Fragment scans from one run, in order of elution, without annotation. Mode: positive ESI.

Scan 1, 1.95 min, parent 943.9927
389.008 79
390.937 47
421.154 47
437.742 19
483.059 50
501.160 45
527.986 70
532.698 33
615.126 56
635.084 101
646.153 55
651.878 19
657.977 47
662.847 75
692.363 36
805.209 26
835.278 47
919.083 52
928.419 24
944.002 999

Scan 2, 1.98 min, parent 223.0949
121.057 64
159.963 50
194.115 203
209.064 228
223.096 999

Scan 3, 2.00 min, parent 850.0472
175.991 55
187.941 29
227.925 40
228.902 40
248.917 35
258.962 51
276.977 32
280.159 27
297.934 28
311.125 31
317.180 31
317.953 35
322.932 37
348.964 45
348.990 30
382.920 41
402.004 31
451.957 74
452.951 34
471.965 34
523.950 44
531.178 30
543.974 64
584.966 45
655.935 44
655.981 41
674.275 34
675.797 31
675.976 156
693.999 35
696.039 31
807.925 50
807.998 999
809.002 164
810.015 81
850.049 479

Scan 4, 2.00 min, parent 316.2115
149.060 369
171.189 54
173.129 112
176.086 209
183.059 157
184.165 160
203.068 166
209.080 148
216.122 536
235.095 133
248.155 67
263.091 139
281.097 154
282.186 179
297.149 112
297.235 118
299.153 266
316.208 999

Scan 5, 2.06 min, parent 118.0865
100.930 205
118.086 999

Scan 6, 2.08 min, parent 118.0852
99.945 130
118.088 999

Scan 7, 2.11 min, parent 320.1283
161.039 429
167.029 446
171.095 892
172.098 999
188.063 322
189.078 867
205.103 834
216.131 628
231.160 421
261.136 545
279.222 471
303.108 182
320.125 537

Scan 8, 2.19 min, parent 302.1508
137.059 999
162.979 176
170.061 267
171.108 135
186.137 65
205.096 119
223.083 111
228.960 132
270.095 106
274.120 158
302.153 186

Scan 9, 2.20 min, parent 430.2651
133.062 293
151.111 245
171.098 171
177.108 215
185.120 41
213.164 186
245.179 152
246.143 891
247.147 375
279.128 193
283.082 197
297.165 78
298.213 468
299.092 215
301.132 252
321.029 100
326.240 126
364.199 149
379.243 271
395.793 123
412.194 193
413.265 193
428.271 134
430.263 999

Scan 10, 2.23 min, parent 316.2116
102.089 387
110.036 269
149.061 999
171.143 239
182.049 274
183.103 269
185.075 83
187.108 196
194.056 573
197.084 278
201.127 204
202.069 252
205.088 204
221.074 256
222.091 161
225.071 148
227.092 413
261.153 309
263.092 248
264.099 152
275.181 178
281.100 760
296.803 109
297.144 226
298.172 130

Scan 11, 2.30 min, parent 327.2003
89.061 105
118.085 206
120.080 74
133.085 260
177.114 115
179.034 75
211.103 70
215.144 47
221.136 70
229.155 205
240.152 43
249.103 92
265.145 64
266.122 60
267.127 80
279.080 50
280.072 97
280.193 60
283.178 118
285.281 64
291.085 75
304.185 71
307.148 88
310.136 64
310.211 74
316.167 68
325.167 75
325.263 53
327.202 999

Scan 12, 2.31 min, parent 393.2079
123.043 69
167.033 96
183.145 83
185.162 61
195.086 152
210.100 89
213.155 92
214.930 30
241.090 66
251.131 89
313.136 89
326.144 99
347.176 54
374.811 35
377.172 87
391.137 59
391.187 86
393.204 999

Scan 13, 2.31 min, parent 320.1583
109.081 511
115.037 881
116.066 369
187.112 464
203.082 928
227.068 714
228.045 642
243.058 690
264.137 678
284.156 821
286.169 393
303.129 904
318.124 595
318.203 999

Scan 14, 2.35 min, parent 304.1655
86.062 202
144.077 135
158.931 95
159.094 257
160.096 126
169.065 117
172.075 86
179.107 77
185.116 91
186.112 135
188.071 323
199.165 109
204.104 49
205.098 512
206.110 75
214.073 95
226.029 100
254.110 142
285.133 148
285.176 109
287.145 523
287.197 120
288.142 104
293.201 190
304.169 999

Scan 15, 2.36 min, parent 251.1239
97.027 999
217.157 742
233.076 540
243.128 756
249.106 243

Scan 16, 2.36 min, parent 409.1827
209.079 183
219.143 128
233.163 70
249.106 146
265.183 112
282.070 123
310.779 47
312.966 143
313.074 60
317.201 156
335.246 83
339.222 112
347.990 44
392.182 104
407.133 112
407.186 172
407.227 185
409.178 999

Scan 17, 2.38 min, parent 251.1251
143.119 64
233.118 46
238.157 69
245.965 83
251.127 999

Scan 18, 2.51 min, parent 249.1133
110.065 93
116.082 70
130.047 97
145.061 56
147.114 54
159.074 135
161.062 24
163.102 94
171.075 66
176.101 78
187.077 62
188.089 30
189.050 99
201.004 64
219.101 69
233.125 64
234.095 81
249.115 999

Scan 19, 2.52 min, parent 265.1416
99.047 152
110.846 52
156.079 356
159.077 152
187.101 204
199.066 187
203.074 184
203.139 172
205.082 66
240.838 152
249.109 999
259.779 55
265.140 864

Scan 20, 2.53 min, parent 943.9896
221.112 110
227.103 59
253.026 67
291.093 50
295.111 77
310.059 51
328.183 112
331.144 48
333.103 39
343.094 51
366.136 115
459.945 89
462.197 91
464.183 73
466.173 44
483.128 88
483.183 999
484.194 80
485.185 63
487.196 106
499.173 77
523.175 51
549.231 77
581.168 115
596.167 50
605.219 51
622.214 83
635.158 44
700.122 85
714.214 65
789.929 45
814.301 79
840.240 79
860.054 44
940.886 51
943.994 907

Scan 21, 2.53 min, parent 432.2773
116.072 110
132.956 41
133.086 189
159.080 50
163.039 43
173.118 62
195.114 100
206.051 78
207.123 89
221.137 91
227.128 100
233.134 164
249.030 166
256.060 87
272.170 78
297.063 94
300.125 96
303.080 98
327.203 105
328.091 89
328.167 107
355.218 78
379.177 132
387.143 96
415.210 162
415.255 999
416.254 230
430.166 43
430.242 82

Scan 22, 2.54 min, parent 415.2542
98.058 117
133.085 663
164.066 131
172.072 117
177.109 400
178.110 117
181.044 80
182.120 169
207.140 145
210.111 119
221.133 135
233.773 36
240.151 56
264.107 56
265.164 109
282.182 92
312.065 80
324.161 58
325.085 72
339.180 97
371.229 96
372.230 72
380.239 88
411.266 96
412.157 42
413.167 105
415.258 999

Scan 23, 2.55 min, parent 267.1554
141.078 71
157.061 48
157.097 41
159.076 102
160.088 76
187.072 57
203.069 54
206.090 139
219.205 53
221.123 73
232.097 55
238.132 46
249.111 924
250.118 54
267.154 999

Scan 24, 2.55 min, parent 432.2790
133.083 144
134.085 73
156.069 100
159.077 76
177.115 76
179.128 79
183.101 73
187.066 114
188.078 121
207.096 44
216.852 45
225.123 76
243.131 94
252.126 24
264.074 75
279.129 82
282.171 62
283.164 79
291.001 86
300.155 75
303.080 77
309.182 77
317.122 61
326.190 51
329.207 107
407.215 28
413.215 51
415.247 999
415.970 20
416.251 234
416.328 21
417.261 69
418.238 104
419.022 28
430.251 73
432.274 715

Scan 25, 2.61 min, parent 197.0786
137.060 287
155.061 55
178.166 153
197.082 999

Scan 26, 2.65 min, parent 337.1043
139.052 649
236.908 533
241.075 583
254.113 333
258.036 400
261.006 408
313.149 400
320.288 425
335.185 999

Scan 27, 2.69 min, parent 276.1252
132.009 74
155.105 41
178.091 59
194.111 106
195.107 84
212.115 91
215.137 113
215.163 69
230.003 88
230.116 80
231.055 87
235.968 69
258.123 50
259.096 42
276.124 999

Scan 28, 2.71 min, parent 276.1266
99.043 47
109.101 58
166.089 60
173.138 37
177.071 54
178.084 98
186.131 78
187.112 54
187.148 50
195.084 32
195.121 51
211.083 50
212.106 89
243.127 73
255.126 46
258.119 119
258.305 12
259.097 120
260.094 84
261.127 41
276.128 999

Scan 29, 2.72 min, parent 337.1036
175.113 773
185.125 690
193.090 999
195.072 714
223.105 761
239.128 666
249.110 820
249.126 940
265.048 392
267.140 714
270.987 678
277.141 594
299.200 761
302.126 369
309.124 701
313.154 452
317.164 262
319.158 380
321.178 642
335.140 500
335.173 333

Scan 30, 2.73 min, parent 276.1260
86.097 259
87.040 130
93.066 240
171.139 181
191.058 155
197.229 170
205.118 204
212.109 148
228.069 148
231.001 340
240.100 300
241.100 207
241.142 407
257.202 155
259.223 178
276.124 999

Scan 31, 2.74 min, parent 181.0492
93.036 155
142.024 137
152.959 152
159.968 107
171.065 122
181.052 999

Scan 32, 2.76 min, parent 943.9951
240.023 91
245.079 59
249.110 81
250.128 143
318.183 73
349.119 84
413.202 79
419.181 64
433.111 56
453.250 70
483.265 53
505.130 59
513.190 67
519.161 149
520.190 68
525.188 75
549.159 123
565.959 44
566.518 52
569.285 50
600.221 132
623.230 50
663.887 111
701.170 50
708.145 55
709.180 70
712.104 49
713.136 44
715.188 46
719.281 75
729.132 44
832.515 46
847.376 108
850.310 61
907.316 50
943.996 999

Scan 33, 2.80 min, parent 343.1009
79.051 115
86.098 419
97.029 142
121.061 28
132.100 87
139.074 129
155.065 89
163.077 196
173.060 103
181.046 999
181.143 42
182.061 79
183.097 94
183.147 79
188.071 89
207.052 124
213.157 214
219.143 105
219.995 74
231.068 61
240.229 72
246.191 55
283.163 174
300.162 72
319.107 50
325.098 129
326.220 109
341.190 295
343.102 115

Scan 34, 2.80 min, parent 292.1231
122.022 175
171.095 491
175.076 349
181.051 433
203.073 999
204.076 300
228.103 541
236.165 416
246.115 824
254.162 283
255.159 524
264.121 416
274.111 583
275.145 333
276.148 399

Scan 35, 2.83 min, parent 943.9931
167.075 146
181.048 78
203.023 127
224.034 176
249.112 228
267.123 165
317.103 115
353.134 106
355.087 78
355.147 115
358.096 103
379.019 101
382.248 148
415.071 75
427.164 183
443.965 94
451.233 115
463.244 85
469.094 80
474.938 113
496.022 99
505.132 160
513.186 52
539.985 99
541.142 94
558.155 75
569.187 63
575.219 52
601.193 101
607.147 174
607.207 54
635.279 103
761.332 115
763.291 73
940.401 73
943.996 999

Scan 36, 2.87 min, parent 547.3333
89.060 527
127.051 392
131.061 216
133.087 818
175.096 377
177.113 351
178.112 251
181.046 331
207.066 246
221.139 377
222.146 432
236.957 231
237.009 241
255.152 251
258.960 241
265.159 311
283.132 367
285.132 999
295.202 216
295.780 377
299.016 266
305.218 351
309.191 557
311.144 286
311.193 236
329.174 336
330.130 261
363.188 221
437.225 236
442.278 226
460.285 221
504.215 241
505.131 377
508.280 351
530.212 246
545.200 763

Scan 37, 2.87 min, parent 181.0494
95.087 175
95.972 68
141.959 100
159.973 110
181.051 999

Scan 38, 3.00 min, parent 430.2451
102.089 141
115.037 123
123.115 66
159.067 180
176.089 69
209.154 92
216.123 276
217.127 51
217.152 50
217.810 28
219.083 74
225.108 70
242.142 156
273.113 91
279.109 42
283.132 87
285.134 47
300.185 53
301.100 77
311.194 73
319.113 77
360.229 67
367.131 65
379.183 92
383.239 47
392.034 40
413.223 45
428.191 57
428.272 119
430.241 999

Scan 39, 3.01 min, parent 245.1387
97.102 106
107.083 66
125.091 95
141.161 40
164.889 40
171.099 129
189.113 571
207.009 56
221.985 88
227.123 264
229.916 25
245.141 999

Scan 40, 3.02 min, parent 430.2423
123.122 142
126.983 101
159.057 204
159.074 93
167.069 179
175.086 128
216.123 977
222.099 130
230.078 211
233.116 128
237.148 137
247.120 110
260.974 145
269.127 118
281.127 157
283.085 120
285.076 88
322.052 152
331.233 71
347.219 98
369.148 88
369.196 66
375.241 91
377.091 130
387.141 120
393.153 49
397.170 86
397.297 59
405.038 71
428.230 147
430.243 999

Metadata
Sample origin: Homo sapiens
MS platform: maXis
Preparation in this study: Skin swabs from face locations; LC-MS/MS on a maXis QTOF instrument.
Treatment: Colgate facial cleanser
Material: facial skin swab
Time: day 14, 4 hours after use
Title: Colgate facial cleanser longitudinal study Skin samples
